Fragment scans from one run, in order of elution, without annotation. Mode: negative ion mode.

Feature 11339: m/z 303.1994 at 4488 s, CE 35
285.1967 [100%] 287.3082 [3%] 275.0836 [2%] 257.2153 [1%]

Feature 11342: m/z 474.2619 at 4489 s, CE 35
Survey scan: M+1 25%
277.2325 [100%] 196.0775 [2%] 214.1190 [1%]

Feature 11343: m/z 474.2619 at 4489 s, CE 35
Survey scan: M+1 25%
277.2308 [100%] 278.2494 [20%] 196.1563 [2%] 214.1151 [2%]

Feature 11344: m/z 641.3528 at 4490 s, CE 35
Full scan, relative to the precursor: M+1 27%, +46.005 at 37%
623.3998 [100%] 609.2768 [7%] 387.3535 [4%] 447.2915 [4%] 597.4875 [4%] 211.1914 [3%]
545.3879 [3%] 626.6161 [3%] 594.9937 [3%] 565.2352 [2%] 531.2875 [2%] 581.7225 [2%]
273.1794 [1%] 432.4481 [1%]

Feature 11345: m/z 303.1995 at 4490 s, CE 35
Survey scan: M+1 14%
285.2351 [100%] 287.1887 [3%] 275.2597 [1%]

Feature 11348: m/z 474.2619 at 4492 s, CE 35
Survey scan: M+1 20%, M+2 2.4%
277.2823 [100%] 196.0576 [2%] 214.0484 [1%]

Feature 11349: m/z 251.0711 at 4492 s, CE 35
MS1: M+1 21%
223.1347 [100%] 207.1158 [96%] 222.2822 [71%] 207.9998 [37%] 233.2224 [33%] 235.1629 [32%]
209.2546 [22%] 221.2053 [18%] 192.9720 [12%] 224.0931 [9%] 180.0883 [8%] 151.0396 [8%]
168.9610 [7%] 236.1554 [6%] 206.2078 [6%] 177.0170 [5%] 165.1502 [4%] 112.9182 [4%]

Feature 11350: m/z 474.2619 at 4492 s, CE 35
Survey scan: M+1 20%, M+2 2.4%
277.2676 [100%] 278.2546 [15%] 196.0938 [2%] 214.1465 [1%]

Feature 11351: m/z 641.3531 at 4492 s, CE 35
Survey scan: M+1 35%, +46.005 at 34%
623.4312 [100%] 597.3983 [11%] 609.2883 [10%] 545.2935 [5%] 211.2531 [5%] 565.0755 [4%]
595.1396 [3%] 565.7477 [3%] 429.3462 [3%] 605.5057 [2%] 528.1421 [2%] 445.3275 [2%]
577.1938 [2%] 405.4254 [2%] 447.4705 [2%] 249.2086 [2%] 531.0721 [2%] 311.0674 [1%]

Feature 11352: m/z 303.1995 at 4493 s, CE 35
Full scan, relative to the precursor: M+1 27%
285.2038 [100%] 287.1946 [2%] 275.1790 [2%] 257.2162 [1%] 218.0627 [1%]

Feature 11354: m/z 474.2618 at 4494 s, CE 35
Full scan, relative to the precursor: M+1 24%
277.2809 [100%] 278.2262 [18%] 196.1144 [2%] 214.0528 [2%]

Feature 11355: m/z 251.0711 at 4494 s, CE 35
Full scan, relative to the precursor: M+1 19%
223.1649 [100%] 207.1684 [95%] 208.0823 [41%] 233.2043 [38%] 221.9588 [26%] 224.0861 [23%]
148.9116 [23%] 206.1432 [16%] 193.2353 [14%] 181.1336 [11%] 168.9998 [10%] 180.1106 [7%]
236.0345 [6%] 221.2391 [6%] 117.0643 [6%] 114.8391 [5%] 235.2302 [5%] 195.1953 [4%]

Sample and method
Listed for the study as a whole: Petroselinum crispum, blank sample
Mass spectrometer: LTQ-FT (Thermo Fisher Scientific)
Run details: organism: Petroselinum crispum; tissue: shoot; treatment: cultivation shelf grown, 34S labeled; cultivar: Paramount
Project: LC-MS analysis of parsley
Accession: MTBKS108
